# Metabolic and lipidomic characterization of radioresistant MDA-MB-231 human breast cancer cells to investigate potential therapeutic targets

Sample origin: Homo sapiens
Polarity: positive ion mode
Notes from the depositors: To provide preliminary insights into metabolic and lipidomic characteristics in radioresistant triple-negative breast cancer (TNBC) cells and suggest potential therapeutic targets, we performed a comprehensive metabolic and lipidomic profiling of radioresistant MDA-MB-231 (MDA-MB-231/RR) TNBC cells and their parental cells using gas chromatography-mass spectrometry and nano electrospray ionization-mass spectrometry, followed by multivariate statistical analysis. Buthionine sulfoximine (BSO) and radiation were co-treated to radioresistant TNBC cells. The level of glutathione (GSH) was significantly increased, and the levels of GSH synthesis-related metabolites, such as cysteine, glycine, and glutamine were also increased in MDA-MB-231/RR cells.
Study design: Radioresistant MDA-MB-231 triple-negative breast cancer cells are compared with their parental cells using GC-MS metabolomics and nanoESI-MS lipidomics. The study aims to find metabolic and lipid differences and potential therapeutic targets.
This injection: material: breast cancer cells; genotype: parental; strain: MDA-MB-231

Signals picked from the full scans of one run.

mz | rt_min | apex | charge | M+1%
786.2 | 0.03 | 8.0e4 | - | -
734.6 | 0.03 | 3.7e4 | 1 | 47
1010.5 | 0.03 | 6.8e4 | - | -
732.7 | 0.04 | 7.6e4 | 1 | 48
803.9 | 0.04 | 6.8e4 | - | -
800.9 | 0.04 | 8.2e4 | - | -
801.1 | 0.04 | 7.6e4 | - | -
1009.4 | 0.04 | 4.1e4 | - | -
784.8 | 0.04 | 4.0e4 | - | -
1009.7 | 0.04 | 3.8e4 | - | -
761.2 | 0.05 | 4.4e4 | - | -
761.5 | 0.05 | 6.3e4 | - | -
578.8 | 0.05 | 4.0e4 | - | -
785.9 | 0.05 | 3.7e4 | - | -
758.7 | 0.05 | 4.0e4 | - | -
787.5 | 0.05 | 8.7e4 | - | -
1013.7 | 0.05 | 6.0e4 | - | -
818.5 | 0.05 | 5.3e4 | - | -
1012.6 | 0.06 | 1.0e5 | - | -
1012.0 | 0.06 | 9.4e4 | 1 | 57
1009.3 | 0.06 | 4.1e4 | - | -
800.8 | 0.07 | 7.0e4 | - | -
594.7 | 0.08 | 4.0e4 | - | -
762.6 | 0.08 | 3.5e4 | - | -
1011.6 | 0.08 | 1.3e5 | - | -
802.4 | 0.09 | 6.9e4 | - | -
820.2 | 0.09 | 4.2e4 | - | -
1011.3 | 0.10 | 1.2e5 | - | -
610.7 | 0.10 | 3.8e4 | - | -
1012.2 | 0.11 | 7.2e4 | - | -
800.1 | 0.11 | 3.9e4 | - | -
804.2 | 0.11 | 5.4e4 | - | -
1010.5 | 0.12 | 5.2e4 | - | -
804.4 | 0.12 | 4.3e4 | - | -
1009.3 | 0.12 | 3.7e4 | - | -
761.8 | 0.13 | 4.1e4 | - | -
1012.9 | 0.15 | 4.7e4 | - | -
595.0 | 0.15 | 3.7e4 | - | -
800.7 | 0.15 | 7.1e4 | - | -
1011.5 | 0.16 | 1.1e5 | - | -
762.0 | 0.16 | 3.9e4 | - | -
1011.9 | 0.17 | 7.2e4 | - | -
805.1 | 0.17 | 3.6e4 | - | -
786.0 | 0.17 | 4.5e4 | - | -
1010.4 | 0.17 | 4.7e4 | - | -
804.3 | 0.17 | 5.8e4 | - | -
786.8 | 0.18 | 1.0e5 | - | -
732.6 | 0.18 | 5.7e4 | - | -
788.5 | 0.18 | 5.7e4 | - | -
819.2 | 0.18 | 5.4e4 | - | -
761.7 | 0.18 | 4.1e4 | - | -
802.7 | 0.18 | 7.3e4 | - | -
819.6 | 0.18 | 4.5e4 | - | -
760.6 | 0.19 | 1.0e5 | - | -
802.0 | 0.19 | 5.8e4 | - | -
758.6 | 0.19 | 3.9e4 | - | -
802.0 | 0.20 | 5.2e4 | - | -
507.6 | 0.20 | 5.7e4 | - | -
1013.0 | 0.20 | 5.2e4 | - | -
1011.6 | 0.20 | 1.1e5 | - | -
720.4 | 0.21 | 4.2e4 | - | -
608.6 | 0.21 | 4.1e4 | - | -
1011.2 | 0.21 | 1.3e5 | 1 | 66
804.0 | 0.21 | 5.8e4 | - | -
1169.0 | 0.21 | 4.3e4 | - | -
595.1 | 0.22 | 3.7e4 | - | -
1010.7 | 0.22 | 7.1e4 | - | -
801.8 | 0.22 | 6.2e4 | - | -
804.3 | 0.22 | 5.5e4 | - | -
819.4 | 0.22 | 6.1e4 | - | -
1012.3 | 0.23 | 9.6e4 | - | -
761.7 | 0.23 | 4.6e4 | 1 | 66
818.6 | 0.23 | 4.9e4 | - | -
610.8 | 0.23 | 4.1e4 | - | -
818.3 | 0.23 | 3.9e4 | - | -
1011.2 | 0.24 | 1.2e5 | - | -
608.9 | 0.24 | 3.6e4 | - | -
819.1 | 0.24 | 7.5e4 | - | -
507.6 | 0.24 | 5.7e4 | - | -
800.3 | 0.24 | 4.4e4 | - | -
761.5 | 0.25 | 5.4e4 | - | -
819.5 | 0.25 | 4.4e4 | - | -
594.8 | 0.26 | 4.0e4 | - | -
803.7 | 0.26 | 9.3e4 | - | -
1010.3 | 0.26 | 4.3e4 | - | -
760.5 | 0.26 | 9.9e4 | - | -
732.5 | 0.26 | 6.1e4 | 1 | 54
820.1 | 0.26 | 4.8e4 | - | -
785.2 | 0.27 | 4.0e4 | - | -
1011.4 | 0.27 | 1.2e5 | - | -
732.6 | 0.27 | 5.3e4 | - | -
1013.6 | 0.27 | 4.5e4 | - | -
761.2 | 0.27 | 4.1e4 | 1 | 66
786.9 | 0.27 | 1.1e5 | - | -
761.4 | 0.27 | 5.3e4 | - | -
610.3 | 0.28 | 3.6e4 | - | -
506.6 | 0.28 | 1.5e5 | - | -
801.7 | 0.28 | 5.3e4 | - | -
818.2 | 0.28 | 4.4e4 | - | -
611.0 | 0.28 | 4.7e4 | - | -
720.4 | 0.29 | 4.4e4 | - | -
785.9 | 0.29 | 4.1e4 | - | -
734.6 | 0.29 | 3.7e4 | - | -
1009.4 | 0.29 | 4.2e4 | - | -
761.4 | 0.29 | 5.1e4 | - | -
720.7 | 0.30 | 4.0e4 | - | -
801.3 | 0.30 | 6.2e4 | - | -
732.5 | 0.30 | 5.5e4 | - | -
786.4 | 0.30 | 7.5e4 | - | -
761.9 | 0.31 | 4.7e4 | - | -
758.5 | 0.31 | 3.6e4 | - | -
507.6 | 0.31 | 5.5e4 | - | -
801.1 | 0.32 | 7.7e4 | - | -
802.3 | 0.32 | 7.4e4 | - | -
788.8 | 0.32 | 5.3e4 | 1 | 41
784.6 | 0.32 | 3.8e4 | - | -
1012.2 | 0.32 | 7.6e4 | 1 | 77
819.4 | 0.32 | 5.8e4 | - | -
800.3 | 0.32 | 5.5e4 | - | -
787.2 | 0.33 | 9.2e4 | - | -
804.1 | 0.33 | 5.7e4 | - | -
786.0 | 0.33 | 4.8e4 | - | -
1013.7 | 0.33 | 3.8e4 | - | -
803.7 | 0.33 | 6.9e4 | - | -
788.0 | 0.34 | 7.3e4 | 1 | 63
732.6 | 0.34 | 5.8e4 | - | -
1012.1 | 0.34 | 8.0e4 | 1 | 72
610.7 | 0.34 | 4.2e4 | - | -
818.8 | 0.34 | 6.4e4 | - | -
1010.3 | 0.34 | 5.2e4 | - | -
803.1 | 0.34 | 1.1e5 | - | -
804.5 | 0.34 | 4.9e4 | - | -
1009.3 | 0.34 | 3.9e4 | - | -
507.6 | 0.35 | 5.9e4 | 1 | 50
803.0 | 0.35 | 1.1e5 | - | -
800.9 | 0.35 | 8.2e4 | - | -
1012.0 | 0.35 | 1.2e5 | - | -
720.4 | 0.36 | 4.5e4 | - | -
595.0 | 0.36 | 3.9e4 | - | -
818.2 | 0.36 | 3.7e4 | - | -
732.6 | 0.36 | 5.7e4 | 1 | 54
507.6 | 0.37 | 5.1e4 | - | -
608.7 | 0.37 | 3.8e4 | - | -
611.1 | 0.38 | 4.4e4 | - | -
593.0 | 0.38 | 3.7e4 | - | -
1013.7 | 0.38 | 4.1e4 | - | -
758.3 | 0.38 | 3.7e4 | - | -
563.2 | 0.38 | 3.7e4 | - | -
1010.9 | 0.38 | 7.9e4 | - | -
819.1 | 0.38 | 7.1e4 | - | -
804.7 | 0.38 | 4.1e4 | - | -
819.2 | 0.39 | 6.7e4 | - | -
761.5 | 0.39 | 5.8e4 | - | -
786.8 | 0.39 | 1.0e5 | - | -
1011.3 | 0.39 | 1.2e5 | - | -
803.7 | 0.39 | 6.9e4 | - | -
820.0 | 0.39 | 4.4e4 | - | -
788.4 | 0.40 | 5.7e4 | - | -
800.3 | 0.40 | 4.2e4 | - | -
800.5 | 0.40 | 6.2e4 | - | -
507.6 | 0.40 | 5.3e4 | 1 | 41
732.6 | 0.40 | 5.8e4 | - | -
595.0 | 0.40 | 4.7e4 | - | -
758.6 | 0.40 | 4.1e4 | - | -
786.0 | 0.40 | 3.8e4 | - | -
818.7 | 0.40 | 6.2e4 | - | -
784.6 | 0.40 | 3.9e4 | - | -
1012.3 | 0.41 | 9.3e4 | 1 | 66
1010.5 | 0.41 | 5.4e4 | - | -
819.4 | 0.41 | 4.9e4 | - | -
787.0 | 0.42 | 1.2e5 | - | -
800.3 | 0.42 | 5.1e4 | - | -
787.7 | 0.42 | 8.8e4 | - | -
594.4 | 0.42 | 4.6e4 | - | -
820.5 | 0.43 | 3.6e4 | - | -
801.5 | 0.43 | 6.7e4 | - | -
1010.7 | 0.44 | 6.2e4 | - | -
1009.4 | 0.44 | 4.2e4 | - | -
789.3 | 0.44 | 3.8e4 | 1 | 54
804.1 | 0.44 | 6.3e4 | - | -
758.6 | 0.44 | 3.9e4 | - | -
1012.2 | 0.44 | 9.4e4 | - | -
804.3 | 0.44 | 5.9e4 | - | -
820.0 | 0.44 | 4.6e4 | - | -
594.9 | 0.44 | 4.0e4 | - | -
787.1 | 0.44 | 8.7e4 | - | -
507.6 | 0.44 | 5.5e4 | - | -
563.1 | 0.44 | 3.8e4 | - | -
611.2 | 0.44 | 3.7e4 | - | -
787.7 | 0.45 | 9.5e4 | - | -
803.3 | 0.45 | 1.1e5 | - | -
1012.3 | 0.45 | 1.1e5 | - | -
787.2 | 0.45 | 1.0e5 | - | -
801.9 | 0.45 | 4.9e4 | - | -
610.3 | 0.46 | 3.7e4 | - | -
1011.0 | 0.46 | 1.0e5 | - | -
720.4 | 0.46 | 4.0e4 | - | -
788.2 | 0.47 | 6.7e4 | - | -
1011.2 | 0.47 | 1.2e5 | - | -
732.7 | 0.47 | 4.8e4 | - | -
